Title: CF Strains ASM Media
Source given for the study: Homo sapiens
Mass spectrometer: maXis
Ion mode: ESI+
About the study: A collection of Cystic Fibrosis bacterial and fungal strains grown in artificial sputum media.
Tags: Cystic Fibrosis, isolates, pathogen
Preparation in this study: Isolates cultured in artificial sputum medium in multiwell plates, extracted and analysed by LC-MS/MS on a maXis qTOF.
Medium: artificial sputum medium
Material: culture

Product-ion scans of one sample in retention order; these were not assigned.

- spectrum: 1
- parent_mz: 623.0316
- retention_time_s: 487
# m/e|Abundance %
269.935|9.8
285.950|8.8
289.946|25.4
291.944|11.1
331.952|18.3
333.944|8.8
351.966|9.1
393.972|20.1
413.975|18.0
415.974|17.1
455.988|32.8
475.994|14.2
477.989|56.4
540.006|100.0
541.008|18.5
558.020|20.0
602.011|9.0
623.032|82.6
END

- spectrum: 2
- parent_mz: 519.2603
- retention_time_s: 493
# m/e|Abundance %
129.166|9.5
136.048|9.5
186.927|7.8
246.990|8.7
279.085|7.5
286.762|9.3
307.108|8.4
308.109|15.9
329.170|6.9
346.328|10.1
363.176|8.0
364.181|6.6
366.189|7.2
404.264|8.6
458.296|7.8
484.242|6.6
503.220|8.3
519.260|100.0
END

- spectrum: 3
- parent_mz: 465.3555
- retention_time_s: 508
# m/e|Abundance %
59.932|14.2
102.089|13.6
107.966|11.9
153.060|14.8
169.086|12.1
209.155|12.5
227.044|16.7
248.203|11.5
282.072|14.0
306.218|13.2
306.253|11.7
311.295|74.7
312.293|24.7
334.311|12.1
354.338|10.9
368.351|100.0
403.901|11.1
465.358|86.6
END

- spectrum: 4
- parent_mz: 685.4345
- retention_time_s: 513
# m/e|Abundance %
146.916|11.4
147.070|9.1
184.075|15.7
199.017|12.9
199.102|9.4
259.122|11.4
309.332|13.4
325.211|25.6
326.211|16.5
349.219|9.9
353.266|30.5
354.271|14.7
355.271|10.6
368.360|9.4
401.205|11.9
552.331|10.6
670.384|9.6
685.434|100.0
END

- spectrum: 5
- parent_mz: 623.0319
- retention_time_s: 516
# m/e|Abundance %
264.262|20.6
289.944|33.4
331.954|23.4
333.955|10.7
349.967|9.4
393.967|25.9
395.968|11.9
413.982|17.7
415.975|14.0
455.990|16.7
475.991|22.4
477.989|49.3
478.992|13.2
481.686|9.3
540.004|100.0
541.010|13.4
558.018|33.3
623.031|84.3
END

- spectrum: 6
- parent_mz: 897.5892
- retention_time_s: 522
# m/e|Abundance %
109.099|12.6
162.078|37.5
165.095|14.4
176.990|13.5
183.998|12.4
195.122|16.5
222.885|15.3
296.101|13.7
311.259|15.8
325.275|18.8
385.780|13.0
452.392|15.1
563.503|100.0
564.506|29.3
565.517|14.2
621.336|12.8
666.487|15.1
836.679|17.4
END

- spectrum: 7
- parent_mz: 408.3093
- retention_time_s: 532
# m/e|Abundance %
82.063|48.5
95.033|61.4
125.001|88.1
182.083|64.3
184.074|100.0
185.075|54.4
194.234|57.4
194.939|74.3
195.086|52.5
196.092|56.4
227.092|60.4
251.178|57.4
265.270|64.3
266.178|54.4
268.186|48.5
278.286|61.4
387.363|65.3
404.989|80.2
END

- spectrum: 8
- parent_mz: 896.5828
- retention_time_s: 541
# m/e|Abundance %
144.070|11.1
162.076|36.4
162.105|14.3
172.111|13.4
185.072|10.7
230.140|22.1
239.254|12.2
285.817|12.2
353.303|12.6
545.411|11.6
562.506|14.3
563.503|100.0
563.567|10.7
564.512|23.3
575.518|12.0
629.294|11.3
856.622|10.7
896.591|32.3
END

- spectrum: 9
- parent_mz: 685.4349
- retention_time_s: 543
# m/e|Abundance %
117.087|8.8
176.140|5.4
233.178|5.0
265.047|5.7
350.179|5.4
353.276|5.2
379.125|5.0
413.218|5.3
425.327|4.9
429.293|5.4
431.222|6.4
609.398|6.6
609.550|5.0
610.390|4.7
642.492|5.2
664.464|5.8
665.448|4.8
685.435|100.0
END

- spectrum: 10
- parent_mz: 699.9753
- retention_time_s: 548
# m/e|Abundance %
117.090|15.8
121.097|12.8
133.084|11.7
156.018|12.3
175.146|10.0
183.055|10.5
184.073|100.0
185.080|10.3
185.121|11.7
186.123|10.5
233.174|13.0
243.292|10.0
603.537|14.6
605.545|14.9
606.558|13.3
657.584|12.1
683.534|12.1
699.981|10.9
END

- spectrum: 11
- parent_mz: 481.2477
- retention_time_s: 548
# m/e|Abundance %
95.083|10.3
122.068|10.1
142.989|9.6
153.967|10.6
169.026|9.9
216.003|11.0
249.059|9.9
274.881|9.9
293.092|11.5
309.116|9.9
314.081|10.1
321.230|9.6
341.308|10.1
370.347|12.4
425.190|15.9
426.191|14.3
443.180|10.1
481.247|100.0
END

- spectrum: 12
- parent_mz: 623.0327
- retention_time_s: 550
# m/e|Abundance %
184.071|11.9
265.276|13.8
267.119|10.0
289.944|9.0
309.951|12.8
329.953|10.5
331.952|22.9
373.954|10.2
393.971|35.9
413.978|9.4
457.980|9.2
475.995|16.5
477.991|31.7
540.003|86.8
541.014|16.3
558.016|15.2
559.012|9.0
623.033|100.0
END

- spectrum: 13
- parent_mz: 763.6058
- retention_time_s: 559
# m/e|Abundance %
95.081|4.3
102.125|5.5
145.099|4.4
161.097|5.1
164.006|4.7
184.073|100.0
185.077|10.8
186.080|9.1
203.178|4.3
211.149|4.4
240.238|6.4
444.059|4.7
603.536|4.3
623.501|15.5
624.504|12.3
703.386|4.9
760.580|5.2
763.605|6.4
END

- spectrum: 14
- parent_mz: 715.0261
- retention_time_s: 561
# m/e|Abundance %
104.107|7.7
117.090|14.6
175.130|22.8
184.072|100.0
186.126|7.1
233.178|9.6
256.161|7.1
273.189|9.1
309.210|8.8
321.269|7.6
447.311|7.6
458.696|7.4
575.503|32.8
576.502|21.1
576.538|14.7
577.519|61.4
578.525|7.2
701.558|8.2
END

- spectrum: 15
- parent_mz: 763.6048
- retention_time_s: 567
# m/e|Abundance %
117.090|3.9
121.099|3.9
157.080|3.9
164.011|5.7
167.017|3.8
184.073|100.0
185.078|14.7
186.076|6.3
264.264|3.7
277.219|3.6
603.015|3.7
609.962|3.9
619.548|4.0
623.498|16.7
624.505|4.1
625.520|6.9
636.349|4.0
662.635|3.9
END

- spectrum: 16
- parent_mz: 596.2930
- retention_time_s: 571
# m/e|Abundance %
89.060|15.5
133.104|13.5
198.059|17.2
254.247|14.4
265.247|13.1
269.261|13.1
282.319|12.2
309.324|12.4
310.307|32.0
311.294|20.9
327.335|20.9
453.363|14.8
495.222|12.4
497.279|28.3
519.520|12.6
579.152|12.6
594.343|12.4
596.295|100.0
END

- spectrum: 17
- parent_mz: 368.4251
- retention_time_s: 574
# m/e|Abundance %
95.085|8.7
112.075|16.0
127.073|11.0
138.092|10.9
171.113|11.0
173.127|9.6
184.072|17.7
184.127|6.6
195.089|6.6
196.109|6.6
219.223|9.8
242.283|10.5
256.263|8.3
264.264|13.4
324.321|16.0
324.373|12.7
355.080|8.3
368.424|100.0
END

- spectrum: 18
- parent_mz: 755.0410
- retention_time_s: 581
# m/e|Abundance %
117.090|24.5
133.080|15.0
169.070|16.4
175.133|27.1
184.072|100.0
186.124|16.1
195.004|15.0
215.145|21.7
233.176|32.3
244.163|22.2
299.734|18.0
302.210|18.2
407.300|16.8
617.529|20.1
641.333|15.2
751.463|16.4
751.580|15.0
753.505|17.1
END

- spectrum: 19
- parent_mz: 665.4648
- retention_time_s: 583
# m/e|Abundance %
87.040|40.1
99.078|20.1
147.118|20.1
211.092|22.1
247.161|20.1
251.238|26.5
264.272|100.0
265.273|32.6
291.240|19.8
455.370|22.4
551.325|20.6
552.336|20.6
607.383|22.4
608.393|34.9
618.622|22.1
630.636|29.7
663.443|22.4
665.458|51.5
END

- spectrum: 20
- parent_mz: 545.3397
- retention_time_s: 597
# m/e|Abundance %
104.995|16.3
125.091|27.3
251.044|53.7
251.080|14.4
283.105|14.1
307.109|100.0
307.155|16.1
308.122|18.9
363.175|70.5
364.176|22.3
376.182|16.3
377.156|14.9
377.188|23.3
419.247|18.7
423.368|15.3
431.240|22.5
458.237|13.4
471.333|13.9
END

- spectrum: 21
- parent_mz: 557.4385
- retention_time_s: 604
# m/e|Abundance %
137.129|10.9
158.977|9.7
167.104|10.5
177.109|10.3
239.094|10.7
239.247|10.9
247.180|9.7
250.177|9.7
263.163|9.7
313.260|13.9
318.312|9.9
382.367|11.1
384.328|10.3
421.290|11.5
458.313|10.5
458.394|16.5
483.690|10.9
557.437|100.0
END

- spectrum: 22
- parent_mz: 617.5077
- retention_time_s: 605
# m/e|Abundance %
115.073|36.7
248.981|43.4
250.256|56.6
255.166|41.6
296.326|36.7
321.276|36.7
354.080|39.8
393.975|50.0
415.974|51.2
455.984|57.2
477.982|60.8
478.024|42.8
540.008|100.0
558.012|45.8
574.375|37.4
600.538|41.0
615.572|47.6
617.510|72.9
END

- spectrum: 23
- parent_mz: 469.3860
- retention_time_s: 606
# m/e|Abundance %
155.079|9.7
157.095|10.4
186.107|9.9
195.136|10.3
209.198|12.0
231.250|12.8
239.084|10.8
249.078|9.5
254.249|10.1
270.233|10.1
271.251|11.2
273.255|10.3
289.110|12.0
289.894|10.6
370.351|9.7
434.303|10.1
467.379|14.5
469.387|100.0
END

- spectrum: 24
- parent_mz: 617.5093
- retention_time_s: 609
# m/e|Abundance %
117.090|32.6
181.121|42.1
233.222|37.1
266.924|35.4
283.801|37.1
313.276|54.0
335.212|34.3
341.205|33.7
344.256|31.5
393.975|64.1
413.977|33.7
462.382|32.0
477.987|52.8
540.004|100.0
581.431|39.3
601.990|36.0
614.481|34.8
617.509|75.8
END

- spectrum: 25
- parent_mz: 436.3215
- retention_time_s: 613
# m/e|Abundance %
123.136|8.4
159.113|6.5
180.784|5.7
181.003|5.1
193.194|5.1
196.003|7.5
203.150|5.7
212.992|6.0
215.107|5.3
258.147|6.7
277.845|6.2
321.088|5.5
364.286|6.3
375.279|6.8
380.250|16.8
388.318|6.3
394.378|5.5
436.320|100.0
END

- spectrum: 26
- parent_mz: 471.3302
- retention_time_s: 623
# m/e|Abundance %
85.098|12.4
107.046|12.6
120.079|100.0
124.933|12.6
131.052|12.6
140.952|14.5
141.105|12.2
149.059|12.9
149.136|14.5
164.152|15.9
166.085|22.9
169.114|18.0
208.140|16.1
219.052|12.2
363.785|14.5
414.112|12.2
469.300|15.2
471.328|37.4
END

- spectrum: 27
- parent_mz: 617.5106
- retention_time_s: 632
# m/e|Abundance %
87.042|26.2
105.982|28.1
123.120|25.8
176.134|24.6
248.135|26.6
289.949|27.3
290.004|23.8
307.988|25.0
331.950|40.2
333.941|23.4
393.967|37.1
415.987|26.2
455.976|32.8
457.989|23.8
475.996|23.4
477.985|33.2
540.003|100.0
615.577|58.6
END

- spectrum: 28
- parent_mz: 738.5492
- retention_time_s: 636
# m/e|Abundance %
120.078|9.2
120.971|11.8
157.121|9.2
184.073|32.4
185.075|11.0
186.240|8.6
206.141|10.8
313.273|8.4
342.021|8.1
371.181|7.8
397.328|9.7
575.500|11.3
599.495|13.1
617.654|8.6
695.432|8.1
735.453|11.8
736.450|15.6
738.548|100.0
END

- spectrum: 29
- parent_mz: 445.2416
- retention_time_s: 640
# m/e|Abundance %
107.044|12.7
139.110|11.1
150.026|11.8
159.110|9.2
167.992|8.5
203.153|11.6
211.111|11.6
215.078|8.9
220.148|8.2
237.829|12.8
265.196|8.0
311.286|9.0
342.199|9.9
399.239|9.9
418.248|8.7
428.255|12.2
442.435|9.2
445.243|100.0
END

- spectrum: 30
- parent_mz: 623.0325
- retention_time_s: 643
# m/e|Abundance %
240.794|17.1
252.269|28.9
264.268|30.5
331.951|19.8
340.358|18.2
351.965|22.9
393.977|25.9
413.976|22.8
415.983|16.2
455.987|32.8
475.991|20.5
477.985|74.1
540.004|81.8
541.006|34.4
558.017|67.7
559.028|27.3
620.383|30.0
623.032|100.0
END

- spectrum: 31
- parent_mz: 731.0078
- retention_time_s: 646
# m/e|Abundance %
115.075|21.3
184.074|47.4
203.130|18.9
206.153|18.3
215.164|30.0
223.092|18.6
233.170|40.6
284.263|20.7
331.243|27.9
427.260|18.3
461.425|21.3
575.509|18.0
589.520|100.0
591.535|65.2
617.521|24.3
682.550|19.2
726.983|18.0
727.507|18.9
END

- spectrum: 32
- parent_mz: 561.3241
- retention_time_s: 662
# m/e|Abundance %
172.108|10.0
202.971|10.3
248.106|12.4
264.272|15.9
281.285|9.8
282.282|9.6
310.311|21.2
333.284|8.6
374.086|9.3
376.655|8.6
419.412|9.8
487.296|9.1
514.349|10.9
515.316|11.4
522.351|8.6
559.376|35.7
559.513|100.0
561.319|35.9
END

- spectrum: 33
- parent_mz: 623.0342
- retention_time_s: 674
# m/e|Abundance %
248.980|15.8
290.006|19.5
331.957|16.5
349.969|14.5
351.955|18.0
393.974|19.3
411.999|16.3
413.981|15.6
437.237|13.9
455.989|18.9
457.983|18.6
475.995|25.5
477.989|35.1
540.005|100.0
541.013|16.5
558.012|27.2
620.370|16.1
623.033|91.4
END

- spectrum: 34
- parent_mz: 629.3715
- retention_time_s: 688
# m/e|Abundance %
85.100|8.4
87.044|10.0
233.171|9.2
242.286|6.8
258.979|9.4
280.269|8.6
318.209|10.5
367.309|11.4
370.979|8.7
392.021|7.4
397.043|6.9
455.348|6.8
518.139|7.4
558.502|6.9
562.313|7.9
598.596|10.2
626.525|7.3
629.370|100.0
END

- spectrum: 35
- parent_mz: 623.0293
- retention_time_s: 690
# m/e|Abundance %
280.263|23.4
340.372|20.2
391.971|40.6
393.969|39.0
395.967|28.1
415.968|36.5
439.214|22.9
457.985|29.2
475.991|40.9
477.981|40.3
495.264|66.8
532.917|19.9
540.010|100.0
547.786|19.6
551.328|25.1
558.019|42.2
620.360|28.1
623.031|70.0
END

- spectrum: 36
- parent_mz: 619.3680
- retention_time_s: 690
# m/e|Abundance %
94.961|15.0
105.067|13.2
196.864|14.1
264.276|15.5
287.945|27.5
291.230|13.6
341.227|14.8
374.979|13.4
381.249|16.4
413.983|31.6
455.983|18.9
475.321|13.4
475.998|13.4
531.349|15.2
540.004|100.0
541.008|15.2
558.017|17.1
619.371|53.8
END

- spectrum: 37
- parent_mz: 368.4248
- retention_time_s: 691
# m/e|Abundance %
79.882|10.3
82.948|11.7
101.055|10.3
130.155|9.6
184.073|9.8
222.126|16.2
247.240|9.6
312.136|13.0
324.326|10.5
325.330|6.2
366.318|14.5
368.424|100.0
END

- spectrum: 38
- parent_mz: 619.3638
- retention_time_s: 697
# m/e|Abundance %
117.088|42.3
264.264|60.2
264.303|24.5
273.933|23.8
331.973|20.3
393.972|22.0
412.746|22.4
412.992|25.9
413.976|28.3
471.282|20.6
475.996|29.7
477.991|43.7
486.230|20.6
540.011|67.8
558.309|20.6
561.503|21.3
573.357|34.3
619.363|100.0
END

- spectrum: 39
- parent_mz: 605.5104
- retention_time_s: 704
# m/e|Abundance %
122.983|28.7
181.156|26.3
222.149|29.2
233.165|24.9
321.237|24.4
323.258|81.3
329.232|24.9
332.979|29.2
333.157|24.4
353.191|32.5
409.212|24.9
421.331|27.3
474.310|30.6
524.989|26.3
530.368|45.9
603.413|86.1
603.582|25.4
605.514|100.0
END

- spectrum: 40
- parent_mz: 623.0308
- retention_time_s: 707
# m/e|Abundance %
117.092|11.4
146.844|11.7
225.065|12.7
299.301|11.0
320.059|11.0
331.950|17.6
345.239|11.9
415.967|12.2
449.284|11.2
455.990|11.5
477.000|12.2
477.991|30.5
540.004|72.1
541.008|13.2
558.016|23.1
612.911|12.4
621.382|11.7
623.035|100.0
END

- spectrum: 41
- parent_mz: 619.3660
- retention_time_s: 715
# m/e|Abundance %
121.102|29.6
208.977|26.5
216.925|39.4
230.925|26.1
290.004|27.9
355.279|27.4
373.957|29.2
399.142|28.8
415.995|30.5
455.987|44.2
457.987|25.7
475.999|31.4
477.994|50.4
489.159|31.4
540.006|85.0
541.005|26.1
558.014|34.1
619.365|100.0
END

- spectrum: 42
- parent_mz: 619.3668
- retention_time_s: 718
# m/e|Abundance %
155.062|19.5
197.082|24.9
229.953|19.1
276.161|22.9
308.275|19.5
313.205|19.1
332.258|17.7
373.960|28.0
379.233|23.9
411.983|21.5
416.819|19.5
455.999|20.1
475.990|37.9
477.990|68.3
540.010|97.9
540.999|26.3
558.019|32.4
619.368|100.0
END

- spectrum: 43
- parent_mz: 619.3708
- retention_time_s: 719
# m/e|Abundance %
109.101|22.3
186.121|26.7
213.109|30.0
237.119|27.9
261.171|21.9
264.265|22.7
330.951|23.1
333.956|23.1
393.973|30.4
433.016|22.3
455.983|27.9
540.009|89.9
541.066|21.9
558.017|25.9
562.908|23.5
602.728|32.0
616.569|42.5
619.363|100.0
END

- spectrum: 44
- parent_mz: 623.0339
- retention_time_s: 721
# m/e|Abundance %
135.097|20.1
166.101|19.8
182.054|19.5
265.280|22.4
268.010|20.1
270.985|19.2
285.069|23.6
393.975|28.8
415.969|28.1
477.993|45.7
520.005|26.5
540.014|85.6
540.070|37.1
541.019|21.4
558.018|71.3
620.367|27.8
621.374|20.8
623.029|100.0
END

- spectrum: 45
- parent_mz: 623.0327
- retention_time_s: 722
# m/e|Abundance %
89.058|20.4
208.985|24.2
310.018|20.4
331.952|31.6
341.198|22.1
351.966|23.9
393.969|29.5
395.961|22.8
413.974|28.8
414.978|22.5
455.988|36.8
478.995|22.1
540.001|100.0
557.928|20.7
558.022|38.6
574.360|32.6
620.367|26.3
623.030|86.3
END

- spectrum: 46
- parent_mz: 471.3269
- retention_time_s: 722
# m/e|Abundance %
126.116|15.0
147.121|15.2
149.095|11.6
218.150|8.1
218.929|12.3
278.259|14.3
295.814|9.4
302.815|8.7
318.798|12.1
360.321|10.3
365.189|13.9
402.811|12.1
411.156|9.8
427.326|9.2
468.377|9.8
469.251|7.8
469.378|8.1
471.326|100.0
END

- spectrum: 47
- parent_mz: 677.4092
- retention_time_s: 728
# m/e|Abundance %
81.067|13.3
223.134|13.3
264.274|14.2
265.267|11.9
282.275|12.8
292.305|13.0
331.338|13.3
364.882|11.5
370.026|16.2
391.144|13.5
454.017|12.1
472.387|13.0
551.318|13.7
574.417|11.9
661.444|11.5
675.180|11.5
675.534|12.4
677.409|100.0
END

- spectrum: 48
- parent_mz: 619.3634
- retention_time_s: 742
# m/e|Abundance %
103.988|29.1
121.064|27.1
161.017|32.2
184.889|27.1
242.853|30.6
259.123|30.1
269.036|29.1
283.259|29.6
303.228|31.6
309.952|28.1
411.980|30.1
439.910|27.5
477.988|54.1
487.376|31.6
540.002|77.5
558.021|30.6
616.920|30.1
619.369|100.0
END

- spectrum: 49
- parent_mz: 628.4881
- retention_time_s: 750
# m/e|Abundance %
212.132|8.0
231.920|6.8
327.230|7.0
331.197|8.6
340.398|8.3
456.677|7.1
482.394|6.4
486.292|10.7
560.279|6.7
560.425|6.5
560.503|100.0
561.502|61.1
561.974|6.1
562.518|9.9
564.621|6.7
583.438|6.4
625.605|7.5
625.829|6.4
END

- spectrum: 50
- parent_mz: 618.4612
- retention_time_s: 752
# m/e|Abundance %
105.065|16.7
279.193|18.3
307.009|13.7
309.945|14.5
312.994|13.5
349.964|16.2
394.027|14.2
476.000|20.3
518.276|12.2
540.006|31.5
540.114|12.9
558.022|14.0
560.498|100.0
561.042|15.0
561.502|39.1
573.408|12.4
616.581|16.5
618.463|15.2
END

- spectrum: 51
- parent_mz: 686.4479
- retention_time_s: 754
# m/e|Abundance %
81.872|12.3
85.093|10.3
215.951|9.2
319.214|11.3
347.121|15.4
358.246|16.4
363.233|12.6
417.238|9.7
429.100|10.3
560.502|100.0
561.508|53.1
561.565|9.5
562.526|13.1
587.469|11.8
619.500|14.4
661.435|12.3
666.640|9.2
684.563|9.2
END

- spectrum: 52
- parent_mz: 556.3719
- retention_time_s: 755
# m/e|Abundance %
90.973|83.8
125.096|100.0
203.130|56.7
213.057|74.3
227.089|67.6
275.109|77.1
281.246|70.3
356.442|78.4
385.176|81.1
457.277|70.3
491.214|68.9
530.342|68.9
531.400|55.4
545.477|58.1
551.945|55.4
553.426|63.5
553.515|55.4
553.637|55.4
END

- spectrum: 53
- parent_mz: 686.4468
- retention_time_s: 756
# m/e|Abundance %
97.061|14.7
98.918|16.1
113.058|15.6
157.121|17.3
205.110|15.9
213.022|22.9
239.153|14.7
311.305|19.0
371.167|15.3
560.504|100.0
561.507|45.3
562.517|20.1
581.332|17.3
635.388|14.7
650.469|15.9
683.528|15.3
684.565|15.9
686.441|17.8
END

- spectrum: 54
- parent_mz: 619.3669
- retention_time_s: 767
# m/e|Abundance %
105.984|21.9
186.962|16.2
208.977|15.1
230.997|14.4
247.031|13.6
265.270|15.1
280.262|15.7
289.939|13.8
310.312|16.2
373.964|14.1
413.982|13.6
415.973|16.2
433.967|13.8
537.400|33.4
540.001|39.9
558.025|28.7
573.376|24.3
619.371|100.0
END

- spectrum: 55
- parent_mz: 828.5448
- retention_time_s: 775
# m/e|Abundance %
124.085|11.3
127.114|12.0
148.087|22.2
165.110|41.3
165.152|11.5
166.097|100.0
167.103|12.9
168.097|17.6
170.090|12.2
280.163|13.4
446.165|12.2
577.551|11.8
607.402|11.5
634.650|13.6
646.479|14.1
685.437|21.5
701.393|12.9
824.620|11.5
END

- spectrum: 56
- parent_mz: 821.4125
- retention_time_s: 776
# m/e|Abundance %
115.079|16.9
135.114|14.1
144.080|13.6
156.139|14.1
157.165|16.7
158.093|14.1
171.101|15.1
254.980|14.4
295.127|17.2
417.239|14.4
443.294|14.9
669.146|19.2
685.437|100.0
685.566|15.1
686.440|63.4
687.449|17.4
754.439|13.1
754.570|13.6
END

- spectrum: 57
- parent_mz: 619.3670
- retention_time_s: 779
# m/e|Abundance %
80.947|20.0
197.121|22.2
213.057|18.9
216.983|19.6
227.955|21.5
264.266|38.5
267.935|28.1
274.934|20.0
276.925|23.3
290.010|21.5
429.725|19.3
475.997|36.7
540.005|35.5
558.012|30.7
573.370|21.5
615.569|21.1
616.580|20.7
619.372|100.0
END

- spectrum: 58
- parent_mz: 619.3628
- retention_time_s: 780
# m/e|Abundance %
139.065|16.1
199.099|16.4
290.931|14.9
329.953|21.7
340.988|17.9
351.958|14.6
393.966|15.6
398.962|16.4
414.014|14.4
457.996|14.9
477.986|45.1
479.098|16.1
527.355|16.4
575.369|18.4
616.588|15.6
617.410|25.7
617.501|26.2
619.363|100.0
END

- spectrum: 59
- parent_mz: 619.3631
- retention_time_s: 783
# m/e|Abundance %
97.065|27.5
181.054|21.0
184.078|20.6
248.971|23.7
264.269|20.6
299.311|19.8
337.313|22.5
353.348|22.5
354.904|21.8
393.975|26.0
414.974|19.8
537.455|22.1
540.011|30.2
558.111|24.0
559.006|20.2
573.353|24.8
573.411|34.7
619.364|100.0
END

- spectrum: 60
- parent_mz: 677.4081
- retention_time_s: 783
# m/e|Abundance %
216.921|4.6
229.148|4.6
379.132|4.9
439.199|9.2
491.455|4.5
495.267|73.0
496.267|12.6
537.402|7.9
551.328|78.6
551.409|6.3
552.329|10.4
607.393|100.0
608.393|25.8
631.424|5.2
663.453|71.4
663.552|5.4
664.451|10.7
677.398|14.5
END

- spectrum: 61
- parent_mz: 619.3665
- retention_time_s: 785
# m/e|Abundance %
200.068|28.1
206.895|29.1
264.272|76.7
267.941|28.1
282.277|31.1
310.939|30.1
312.944|28.6
340.350|31.1
353.961|29.6
393.277|27.7
393.970|33.0
413.969|28.1
478.987|38.4
499.420|39.3
540.007|64.6
558.013|55.8
583.465|34.5
619.365|100.0
END

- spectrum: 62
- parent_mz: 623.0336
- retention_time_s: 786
# m/e|Abundance %
248.978|32.7
264.275|73.3
265.269|38.2
280.263|31.3
299.298|31.8
309.949|47.0
331.964|49.3
351.966|28.1
352.016|31.8
413.969|30.9
476.013|40.5
540.006|53.9
540.077|36.4
558.013|30.9
619.445|31.3
620.370|31.8
621.386|47.9
623.034|100.0
END

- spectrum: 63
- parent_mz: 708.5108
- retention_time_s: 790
# m/e|Abundance %
184.071|9.6
200.953|4.5
439.202|10.1
495.267|40.0
496.271|12.0
497.269|6.1
551.328|50.6
552.334|11.7
553.338|5.2
564.497|11.2
607.394|100.0
608.393|30.4
609.400|13.6
643.527|5.0
663.455|39.3
664.456|21.6
665.451|6.3
708.511|6.4
END

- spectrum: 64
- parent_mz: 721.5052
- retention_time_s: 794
# m/e|Abundance %
86.096|7.9
98.103|8.2
139.154|7.7
151.153|8.3
152.140|8.3
184.075|32.2
185.074|13.3
202.100|8.5
282.274|11.8
313.270|9.2
542.492|29.1
575.493|11.1
576.495|15.1
577.517|100.0
578.521|42.1
579.527|12.2
605.562|10.0
666.482|12.4
END

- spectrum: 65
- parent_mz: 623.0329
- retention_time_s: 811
# m/e|Abundance %
245.936|8.3
247.928|8.1
331.950|18.0
351.961|15.7
393.971|20.1
413.979|11.9
415.975|14.6
455.986|36.4
457.980|10.3
475.995|29.3
477.002|7.6
477.990|30.3
494.006|7.8
540.005|89.5
540.089|9.6
541.008|9.2
558.018|41.8
623.031|100.0
END
